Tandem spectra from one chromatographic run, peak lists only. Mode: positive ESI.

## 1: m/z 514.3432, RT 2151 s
402.3440 : 176
458.3704 : 1000

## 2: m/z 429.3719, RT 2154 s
175.0931 : 66
253.2686 : 67
271.3392 : 60
295.3112 : 58
303.3105 : 54
319.0333 : 118
341.1544 : 111
383.4455 : 60
393.4756 : 511
411.4861 : 1000

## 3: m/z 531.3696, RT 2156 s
457.4802 : 106
471.3538 : 271
473.5345 : 180
475.3524 : 171
485.3222 : 123
486.4368 : 142
495.4634 : 134
512.6089 : 125
513.5128 : 1000
514.4252 : 148

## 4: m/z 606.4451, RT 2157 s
184.0317 : 139
352.2926 : 50
588.5145 : 1000

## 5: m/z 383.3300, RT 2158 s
163.1799 : 143
239.2431 : 65
247.2616 : 225
253.2668 : 57
257.2746 : 61
323.0458 : 183
324.3962 : 63
347.4123 : 66
365.3981 : 1000
366.3332 : 230

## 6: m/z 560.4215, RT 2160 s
442.4115 : 63
473.3926 : 1000
500.2269 : 96
502.5742 : 167
515.4050 : 306
525.5944 : 81
541.6376 : 243
542.5770 : 682
543.4531 : 247
552.1353 : 112

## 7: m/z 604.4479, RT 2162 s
132.0968 : 1000
473.5763 : 67
544.5740 : 94
545.5427 : 121
546.6215 : 105
585.6476 : 52
586.5882 : 522
587.5626 : 221

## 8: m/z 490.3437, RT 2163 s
402.3594 : 99
427.6964 : 112
432.4666 : 157
433.4303 : 100
449.4773 : 97
454.5276 : 131
455.5006 : 118
472.4940 : 1000
473.4878 : 764
481.6868 : 116

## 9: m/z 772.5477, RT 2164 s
184.0774 : 1000
754.6246 : 114

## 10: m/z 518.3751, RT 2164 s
361.1925 : 663
417.2552 : 1000
473.3174 : 502

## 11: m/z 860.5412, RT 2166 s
184.0260 : 104
675.7461 : 268
692.6683 : 112
704.7478 : 96
774.6881 : 184
783.6729 : 90
801.6210 : 668
826.7642 : 184
842.6947 : 1000
843.6049 : 162

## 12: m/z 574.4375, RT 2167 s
317.3802 : 79
473.4462 : 237
515.6823 : 114
516.5119 : 536
517.7753 : 74
529.5443 : 79
539.6774 : 120
555.6490 : 125
556.5566 : 586
557.5784 : 1000

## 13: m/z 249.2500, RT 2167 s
118.9468 : 144
137.0769 : 72
155.1460 : 74
165.2057 : 149
171.2206 : 44
179.2010 : 58
189.0181 : 218
204.1548 : 48
207.2199 : 64
231.2727 : 1000

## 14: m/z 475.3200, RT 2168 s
361.1910 : 92
362.1959 : 537
363.1989 : 831
418.2584 : 265
419.2615 : 1000
475.3236 : 285

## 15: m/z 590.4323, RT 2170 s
530.6689 : 54
531.5346 : 42
532.4796 : 84
545.5834 : 57
572.6063 : 353
573.5411 : 1000

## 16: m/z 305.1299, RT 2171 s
249.1196 : 1000

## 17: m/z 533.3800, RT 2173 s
445.4715 : 163
473.4702 : 293
474.3805 : 416
475.4543 : 167
501.4557 : 509
514.5827 : 63
515.5356 : 1000
516.5773 : 120
524.4434 : 73
525.1636 : 77

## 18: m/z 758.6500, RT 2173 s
184.0732 : 1000
284.3311 : 261
285.3344 : 305
286.3378 : 91

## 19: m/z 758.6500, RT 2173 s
184.0768 : 1000
281.1569 : 164
429.1679 : 110
503.0545 : 205
617.6469 : 306
699.7109 : 59
740.6080 : 129
741.5529 : 67
758.6461 : 159

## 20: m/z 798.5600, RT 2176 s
184.0443 : 994
185.0754 : 78
558.3927 : 85
613.6796 : 40
657.7075 : 160
739.6254 : 157
762.6411 : 69
780.6772 : 1000

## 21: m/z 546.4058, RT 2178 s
473.3517 : 854
483.4785 : 61
486.4005 : 58
487.4386 : 154
488.4175 : 66
490.4618 : 54
511.4692 : 88
528.3642 : 567
529.4811 : 1000
538.0323 : 48

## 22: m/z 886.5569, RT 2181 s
485.2440 : 510
509.2617 : 542
626.6680 : 148
701.6208 : 197
812.5916 : 109
827.6371 : 464
840.6698 : 229
850.8259 : 149
868.6707 : 1000
869.7129 : 159

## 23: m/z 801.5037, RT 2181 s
184.0730 : 1000
185.0767 : 140
186.0779 : 66
311.2356 : 54
337.2736 : 173
385.2733 : 58
660.4667 : 55
801.4987 : 164

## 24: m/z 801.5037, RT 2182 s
184.1306 : 112
337.3465 : 228
385.3859 : 97
465.4155 : 102
647.7300 : 56
660.7563 : 96
727.6133 : 78
758.5717 : 63
783.6877 : 1000
784.6698 : 57

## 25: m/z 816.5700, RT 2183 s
184.0333 : 199
675.6838 : 46
780.6980 : 86
782.6694 : 124
798.6494 : 1000
799.3826 : 50

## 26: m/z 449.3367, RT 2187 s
95.0858 : 696
109.1013 : 827
111.1168 : 391
123.1168 : 1000
137.1328 : 703
151.1488 : 439
374.2040 : 306
386.0188 : 336
424.8282 : 389
431.3964 : 669

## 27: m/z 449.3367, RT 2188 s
151.1610 : 61
321.3457 : 48
348.1755 : 41
389.4745 : 137
390.4774 : 44
391.4206 : 87
393.3973 : 41
431.4872 : 1000
432.5319 : 180

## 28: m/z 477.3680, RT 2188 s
123.1349 : 45
403.3251 : 42
419.4100 : 95
421.4221 : 138
432.2857 : 51
449.4006 : 45
459.5128 : 1000
460.5107 : 416

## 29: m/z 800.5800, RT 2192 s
184.0798 : 177
615.6606 : 46
659.7233 : 107
764.6053 : 43
782.6714 : 1000
783.4688 : 72

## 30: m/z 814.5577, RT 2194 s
184.1202 : 182
496.4534 : 113
594.4894 : 347
629.6697 : 120
634.4993 : 327
673.6434 : 55
714.6594 : 61
778.7135 : 154
780.6543 : 77
796.6300 : 1000

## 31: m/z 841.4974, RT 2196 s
120.9660 : 118
184.0731 : 471
195.0025 : 86
337.2734 : 200
385.2734 : 124
407.2549 : 109
457.2322 : 460
481.2320 : 116
487.2213 : 114
505.2316 : 1000

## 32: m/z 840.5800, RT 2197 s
184.0275 : 137
601.6471 : 59
620.5979 : 50
655.6516 : 449
699.7478 : 118
781.6326 : 354
804.7620 : 90
806.7363 : 85
822.6921 : 1000

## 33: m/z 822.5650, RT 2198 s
184.0672 : 393
637.6766 : 40
639.6000 : 65
681.6455 : 141
763.6134 : 702
764.6786 : 41
779.6155 : 60
786.7043 : 40
804.6648 : 1000

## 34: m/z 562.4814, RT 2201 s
475.4205 : 109
499.5113 : 135
503.4495 : 466
504.4872 : 367
505.5335 : 92
506.4296 : 240
517.5338 : 103
526.3938 : 133
544.5109 : 1000
545.4905 : 570

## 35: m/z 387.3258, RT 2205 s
173.0757 : 80
201.1556 : 1000
202.1880 : 85
219.1965 : 106
369.3969 : 385
370.3022 : 82

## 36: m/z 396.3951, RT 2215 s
130.1633 : 55
284.3463 : 148
336.4054 : 116
337.4191 : 182
350.3313 : 173
361.4186 : 62
364.3979 : 75
368.4398 : 320
378.4517 : 1000
379.4472 : 473

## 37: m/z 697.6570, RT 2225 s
518.7331 : 73
573.5842 : 109
599.6240 : 545
600.6868 : 128
637.6436 : 91
638.5786 : 66
639.5466 : 136
679.5150 : 390
680.4311 : 1000
681.2027 : 129

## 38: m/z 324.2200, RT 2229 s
95.0851 : 658
97.1012 : 1000
109.1017 : 618
111.1170 : 803
112.1202 : 545
305.3130 : 547
306.3146 : 894

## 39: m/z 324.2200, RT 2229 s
279.2604 : 1000
282.2860 : 49
306.3570 : 364

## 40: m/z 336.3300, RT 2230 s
137.1497 : 80
237.1919 : 73
263.2650 : 141
266.3156 : 68
276.2946 : 85
278.3155 : 79
280.3141 : 76
301.3457 : 395
318.3406 : 397
319.3523 : 1000

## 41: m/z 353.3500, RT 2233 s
123.1581 : 55
151.0717 : 61
230.1946 : 128
279.2826 : 62
293.2734 : 43
295.3281 : 44
319.3123 : 201
335.3349 : 775
336.3528 : 1000
337.3835 : 120

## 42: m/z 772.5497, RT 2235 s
184.1011 : 1000
754.6752 : 156

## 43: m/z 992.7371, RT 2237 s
277.2584 : 263
291.2274 : 369
613.6426 : 300
627.5328 : 401
631.5903 : 1000
641.5529 : 435
645.5536 : 464
649.6714 : 265
659.5295 : 242
975.8104 : 659

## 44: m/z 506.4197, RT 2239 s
409.5050 : 59
419.5043 : 180
446.5274 : 121
447.5251 : 182
460.5002 : 68
461.4212 : 104
463.4689 : 66
488.4924 : 1000
489.4380 : 399
498.2750 : 68

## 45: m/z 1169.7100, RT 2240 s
341.2909 : 167
351.2783 : 202
837.6494 : 184
878.9579 : 254
1046.8661 : 188
1075.9952 : 234
1109.9365 : 166
1147.8260 : 172
1152.0043 : 1000
1153.1071 : 438

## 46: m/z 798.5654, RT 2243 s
184.0913 : 1000
516.4204 : 44
613.7084 : 61
615.6613 : 63
657.6304 : 265
739.6418 : 79
762.7528 : 49
780.6948 : 534

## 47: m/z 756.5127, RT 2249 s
184.1302 : 471
493.5570 : 85
516.3330 : 77
533.5929 : 47
571.6478 : 74
573.6101 : 64
615.6182 : 1000
697.6261 : 448
738.6519 : 514
739.5671 : 55

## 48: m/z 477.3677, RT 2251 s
403.2139 : 148
417.4257 : 269
419.4229 : 189
421.4055 : 389
431.4560 : 94
441.4623 : 195
445.5399 : 108
446.8152 : 108
458.7857 : 278
460.4774 : 1000

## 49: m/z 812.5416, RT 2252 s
184.0794 : 419
627.0715 : 46
627.6985 : 895
632.5354 : 58
671.7075 : 100
700.7227 : 177
724.5924 : 43
753.4939 : 147
794.7548 : 1000

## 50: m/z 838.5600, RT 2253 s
183.9669 : 126
478.4613 : 45
496.4185 : 152
580.5059 : 42
653.6544 : 355
697.7075 : 48
779.6482 : 253
802.6687 : 90
804.6166 : 78
820.6637 : 1000

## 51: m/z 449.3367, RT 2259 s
309.2740 : 49
389.4016 : 62
391.4410 : 80
405.4721 : 56
407.6514 : 48
413.4489 : 75
431.4471 : 1000
432.4635 : 159
433.3199 : 71

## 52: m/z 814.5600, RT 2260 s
184.0302 : 214
594.4915 : 166
629.6786 : 425
634.6088 : 95
673.5966 : 207
674.6315 : 102
755.4132 : 74
778.6442 : 137
780.7634 : 90
796.6947 : 1000

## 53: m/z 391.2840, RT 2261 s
113.1022 : 393
149.0057 : 1000
166.9906 : 169
261.0394 : 239
279.1631 : 999
373.3723 : 50

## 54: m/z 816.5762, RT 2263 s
184.0781 : 269
575.6702 : 85
631.7845 : 85
657.7143 : 71
675.6333 : 126
716.6506 : 75
764.6685 : 60
780.7924 : 74
782.6643 : 217
798.7122 : 1000

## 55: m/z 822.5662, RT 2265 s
184.0811 : 1000
681.6886 : 133
763.6951 : 375
779.6832 : 78
786.7413 : 52
804.6829 : 982
805.7101 : 42

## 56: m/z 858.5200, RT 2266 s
671.7066 : 105
672.6687 : 175
673.6182 : 1000
840.6959 : 46

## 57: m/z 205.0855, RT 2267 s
115.0220 : 823
118.0569 : 1000
149.0175 : 890

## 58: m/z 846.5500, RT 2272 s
184.0177 : 217
594.4595 : 1000
640.4531 : 834
654.4691 : 393
661.6815 : 97
787.7003 : 166
828.6584 : 227

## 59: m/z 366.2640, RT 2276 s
186.1838 : 46
204.2054 : 142
240.2647 : 94
309.2332 : 89
321.3306 : 49
324.2893 : 54
330.3414 : 59
331.3912 : 136
348.3621 : 1000
349.3676 : 724

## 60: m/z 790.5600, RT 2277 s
184.0183 : 102
551.6886 : 44
605.6581 : 1000
649.6459 : 294
756.6670 : 65
772.6545 : 382
773.6332 : 53
781.3031 : 72

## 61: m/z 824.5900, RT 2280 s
184.0482 : 235
665.6835 : 50
683.7266 : 111
748.5825 : 129
765.7322 : 108
788.6238 : 135
806.6487 : 1000
807.3965 : 56

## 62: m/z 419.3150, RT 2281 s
85.1028 : 209
127.0756 : 694
149.0773 : 80
275.0999 : 1000
293.1690 : 600
401.3961 : 42

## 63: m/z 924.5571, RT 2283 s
264.3174 : 317
502.5659 : 290
520.6518 : 254
665.6344 : 319
739.8086 : 489
837.7275 : 204
839.7158 : 253
864.7559 : 252
906.7809 : 1000
907.7601 : 169

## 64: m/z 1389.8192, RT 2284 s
1004.0883 : 720
1033.6842 : 561
1149.9905 : 594
1170.8151 : 640
1244.8326 : 648
1329.9348 : 519
1347.2513 : 686
1348.0618 : 948
1358.0165 : 820
1372.4846 : 1000

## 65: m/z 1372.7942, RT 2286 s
852.7555 : 481
1019.8325 : 491
1065.9000 : 419
1116.6047 : 710
1131.2970 : 540
1167.9860 : 485
1172.4456 : 596
1313.0398 : 487
1336.8081 : 463
1355.0701 : 1000

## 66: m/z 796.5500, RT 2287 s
184.0470 : 1000
184.9340 : 41
313.3217 : 64
414.2749 : 42
613.6157 : 50
655.6131 : 168
737.6130 : 130
753.6401 : 40
778.6328 : 576

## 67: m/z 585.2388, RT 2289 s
211.1484 : 208
340.0031 : 109
566.5759 : 45
568.1709 : 1000

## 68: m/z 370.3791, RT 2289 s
92.9145 : 115
95.0853 : 127
102.0911 : 175
142.1206 : 195
277.0255 : 469
325.3292 : 188
328.0784 : 136
352.3571 : 1000

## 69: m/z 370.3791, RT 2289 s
227.1645 : 51
310.3164 : 67
312.3493 : 41
314.2316 : 44
325.3909 : 272
328.2722 : 51
342.4100 : 241
352.3895 : 1000
353.3512 : 187

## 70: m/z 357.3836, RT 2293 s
114.9983 : 223
245.2569 : 440
296.2478 : 71
313.3495 : 287
314.2462 : 63
321.3198 : 71
323.1319 : 58
339.3983 : 1000
340.4169 : 133
348.8788 : 80

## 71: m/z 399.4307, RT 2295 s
101.0598 : 623
111.0441 : 1000
129.0546 : 599
199.0724 : 767
231.1744 : 248
277.0234 : 166
324.3618 : 217
371.0702 : 284
381.3158 : 396
381.3886 : 174

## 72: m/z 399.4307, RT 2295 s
129.0174 : 141
199.1185 : 118
231.2338 : 88
255.2159 : 1000
273.2338 : 296
299.2040 : 858
300.2566 : 89
311.3665 : 117
381.3739 : 535
382.3293 : 170

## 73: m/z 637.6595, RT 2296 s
98.1354 : 333
133.0864 : 454
168.0419 : 309
184.0733 : 961
326.3397 : 433
345.2452 : 325
349.0358 : 305
525.1748 : 557
581.2418 : 1000
605.4871 : 337

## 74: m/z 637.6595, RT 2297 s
312.3552 : 207
326.3454 : 1000
581.3563 : 45
619.6646 : 54

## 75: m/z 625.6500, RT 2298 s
315.0950 : 443
551.4363 : 70
565.6093 : 69
567.5698 : 338
569.3046 : 125
580.9121 : 108
589.6688 : 86
593.6689 : 75
607.5768 : 1000
608.5136 : 372

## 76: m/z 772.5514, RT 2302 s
184.0564 : 1000
184.8302 : 48
589.6167 : 42
631.7075 : 56
754.5521 : 210
755.6901 : 69

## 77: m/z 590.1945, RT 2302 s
104.1066 : 169
133.0860 : 339
165.0909 : 94
184.0731 : 69
234.9580 : 74
257.9951 : 65
277.2140 : 171
291.2312 : 179
389.0867 : 74
590.1957 : 1000

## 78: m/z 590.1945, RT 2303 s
277.2484 : 101
554.3547 : 55
571.5968 : 106
572.5110 : 391
573.4799 : 1000

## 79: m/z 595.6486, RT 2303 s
108.0439 : 54
155.1183 : 46
184.0730 : 1000
185.0764 : 162
464.4422 : 53
483.1893 : 85
539.2548 : 608
540.2556 : 103

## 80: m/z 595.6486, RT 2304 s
184.1104 : 404
535.4571 : 102
537.6412 : 169
539.3481 : 716
540.4102 : 227
559.7150 : 74
564.6221 : 86
577.5525 : 1000
578.5585 : 325
579.4423 : 186

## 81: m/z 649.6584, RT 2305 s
184.1013 : 57
312.3306 : 1000
338.3569 : 110
593.4933 : 51
631.6168 : 156
632.6418 : 91

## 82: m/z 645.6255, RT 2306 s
95.0849 : 599
96.9596 : 402
140.1435 : 1000
158.9761 : 358
184.0726 : 813
357.0900 : 372
462.4213 : 584
477.4583 : 394
532.4695 : 504
586.1089 : 413

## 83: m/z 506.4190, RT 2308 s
409.4716 : 48
419.4026 : 55
446.4121 : 92
447.4268 : 125
460.6641 : 64
461.5499 : 98
471.8122 : 48
488.5737 : 1000
489.4739 : 311
490.4430 : 57

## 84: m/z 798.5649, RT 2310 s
184.0898 : 1000
657.6685 : 101
739.6626 : 59
780.6821 : 592

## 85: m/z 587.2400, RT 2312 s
341.2427 : 44
342.1445 : 72
568.9269 : 55
570.0912 : 1000
571.0493 : 44

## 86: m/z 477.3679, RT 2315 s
392.3464 : 66
399.3160 : 48
401.3347 : 65
417.3132 : 67
432.3959 : 74
433.4930 : 62
434.7932 : 51
459.5492 : 1000
460.4012 : 369

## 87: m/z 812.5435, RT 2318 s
184.0816 : 234
605.8687 : 54
627.6845 : 1000
671.6731 : 137
700.8555 : 68
725.7014 : 45
753.7079 : 84
794.7133 : 407
795.8081 : 59

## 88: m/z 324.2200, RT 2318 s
95.0854 : 609
97.1013 : 1000
109.1010 : 449
111.1173 : 448
123.1170 : 504
149.0223 : 450
156.1748 : 428
268.1716 : 360
296.2946 : 951
306.1699 : 440

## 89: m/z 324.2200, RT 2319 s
124.0418 : 72
239.2344 : 50
264.2572 : 118
268.2854 : 67
279.1624 : 1000
281.1893 : 76
282.3206 : 92
305.2805 : 60
306.3504 : 563
307.3304 : 262

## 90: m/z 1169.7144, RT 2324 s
453.6841 : 277
820.7334 : 175
897.6370 : 237
923.9047 : 152
931.1074 : 144
1020.2687 : 159
1084.6469 : 187
1133.9277 : 160
1151.6686 : 1000
1152.8929 : 606

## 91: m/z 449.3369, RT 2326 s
183.0758 : 76
295.3551 : 56
308.3489 : 51
389.3523 : 172
390.3806 : 61
391.4151 : 112
393.3976 : 56
413.4762 : 128
431.4773 : 1000
432.3738 : 198

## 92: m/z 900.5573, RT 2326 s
142.9473 : 40
184.0730 : 830
485.2022 : 243
509.2003 : 82
813.4391 : 1000

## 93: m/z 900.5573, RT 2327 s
287.0235 : 49
648.2959 : 46
715.7723 : 98
813.6187 : 1000
814.6184 : 140
815.7396 : 49
842.8097 : 51
882.6835 : 218
883.7048 : 50

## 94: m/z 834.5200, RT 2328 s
647.6275 : 118
648.6809 : 184
649.5987 : 1000
650.2054 : 41
721.7029 : 59
722.7407 : 54

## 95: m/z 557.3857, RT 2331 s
301.2995 : 118
497.4453 : 146
499.5937 : 248
501.3130 : 117
511.5623 : 84
521.7065 : 143
538.7388 : 247
539.6470 : 1000
540.5743 : 487
549.1898 : 154

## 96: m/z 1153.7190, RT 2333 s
265.3192 : 64
502.4749 : 131
503.6984 : 73
521.7032 : 246
522.6674 : 107
682.7204 : 83
684.8376 : 241
844.9806 : 271
845.7800 : 442
846.7808 : 1000

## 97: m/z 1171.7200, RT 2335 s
530.4364 : 180
693.5930 : 165
849.7539 : 1000
892.4374 : 187
943.9160 : 218
1053.7406 : 150
1111.9692 : 198
1154.0421 : 555
1154.9116 : 308
1162.6788 : 152

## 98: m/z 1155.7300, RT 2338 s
640.5101 : 182
666.5980 : 221
751.3765 : 227
847.7772 : 582
848.8102 : 721
1006.9021 : 226
1068.5004 : 351
1111.8337 : 362
1113.0879 : 275
1137.9667 : 1000

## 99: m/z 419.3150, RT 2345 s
127.1437 : 947
221.1516 : 52
273.2725 : 45
275.1127 : 1000
293.3348 : 561
303.3391 : 68
383.4639 : 50

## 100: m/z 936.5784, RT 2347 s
751.6692 : 162
770.8521 : 157
849.2616 : 177
851.8185 : 128
856.7544 : 127
860.9087 : 118
876.7053 : 335
900.7522 : 129
918.7245 : 1000
919.8986 : 309

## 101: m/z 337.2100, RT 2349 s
123.1560 : 71
133.1216 : 63
163.1906 : 54
237.1757 : 73
263.3095 : 179
277.2514 : 313
279.2644 : 88
281.1049 : 63
295.3658 : 77
319.3693 : 1000

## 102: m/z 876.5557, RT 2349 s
184.0731 : 173
485.2031 : 268
789.4426 : 1000

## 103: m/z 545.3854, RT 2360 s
341.2876 : 810
469.5197 : 82
486.8563 : 88
487.5250 : 281
489.4592 : 108
500.4191 : 392
510.5266 : 87
526.6543 : 157
527.4869 : 1000
528.4730 : 331

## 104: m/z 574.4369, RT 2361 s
237.2870 : 277
263.3193 : 291
319.3281 : 587
487.4370 : 1000
499.4986 : 177
516.4692 : 233
539.5621 : 196
555.6268 : 236
556.5405 : 934
557.6132 : 521

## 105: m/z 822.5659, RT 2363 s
184.0854 : 783
639.8060 : 45
681.6808 : 113
763.6741 : 80
779.7772 : 55
804.7358 : 1000

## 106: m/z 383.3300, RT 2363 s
154.1174 : 61
155.1962 : 357
157.1285 : 69
170.1745 : 453
171.1388 : 130
187.1445 : 97
257.2446 : 91
323.3434 : 192
327.2549 : 103
365.4224 : 1000

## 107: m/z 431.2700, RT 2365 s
98.9843 : 292
208.9530 : 113
210.9498 : 57
319.1455 : 111
375.2084 : 1000
431.2701 : 187

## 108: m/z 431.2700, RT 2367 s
318.9771 : 53
320.9648 : 102
375.2520 : 1000
413.4210 : 68

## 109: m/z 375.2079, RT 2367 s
263.0826 : 245
319.1455 : 849
375.2080 : 1000

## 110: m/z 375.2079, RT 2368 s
319.1974 : 1000
320.2043 : 53
357.3124 : 69

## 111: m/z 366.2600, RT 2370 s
266.3004 : 73
268.2744 : 129
278.3298 : 97
284.2988 : 74
306.2561 : 118
323.7010 : 71
324.7581 : 80
330.3811 : 116
348.3907 : 1000
349.4168 : 658

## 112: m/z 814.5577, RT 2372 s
184.0292 : 270
597.6480 : 46
629.7522 : 337
634.4893 : 117
673.6694 : 150
755.5892 : 111
778.7247 : 139
780.7526 : 124
796.6534 : 1000
814.5681 : 230

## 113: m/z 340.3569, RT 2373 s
102.1369 : 68
168.2107 : 70
197.2292 : 73
208.2152 : 51
226.2756 : 52
254.2413 : 109
268.3266 : 188
286.2975 : 64
322.3287 : 1000
325.0343 : 153

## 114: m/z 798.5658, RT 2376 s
184.0792 : 1000
184.9956 : 66
480.4071 : 65
558.3864 : 179
578.5229 : 86
615.6281 : 63
657.6241 : 213
739.7010 : 283
780.6570 : 924
781.5164 : 87

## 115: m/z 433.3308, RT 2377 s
98.9842 : 1000
109.1011 : 79
123.1168 : 50
149.0231 : 350
210.9495 : 42

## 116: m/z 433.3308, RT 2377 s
127.1095 : 797
275.2454 : 921
289.1861 : 802
293.2287 : 1000
307.3205 : 556
321.0451 : 504
323.0069 : 402
377.4098 : 200
415.4805 : 602
416.4185 : 295

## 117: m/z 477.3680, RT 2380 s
237.2802 : 88
380.6765 : 113
419.7963 : 90
421.3618 : 147
441.4250 : 115
443.7538 : 106
459.4542 : 1000
460.3984 : 841
461.5044 : 100
469.0478 : 102

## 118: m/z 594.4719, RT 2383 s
104.1071 : 258
184.0732 : 1000

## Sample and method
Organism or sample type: Mus musculus; MERS coronavirus
MS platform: LTQ Orbitrap Velos
Sample: material: lung; strain: C57BL/6J-hDPP4; time: day 4; dose: 5x10^6 pfu; method: lipidomics LC-MS/MS positive mode, LTQ Orbitrap Velos, HSS T3; treatment: icMERS-CoV MA1 infection, 5x10^6 pfu
Project: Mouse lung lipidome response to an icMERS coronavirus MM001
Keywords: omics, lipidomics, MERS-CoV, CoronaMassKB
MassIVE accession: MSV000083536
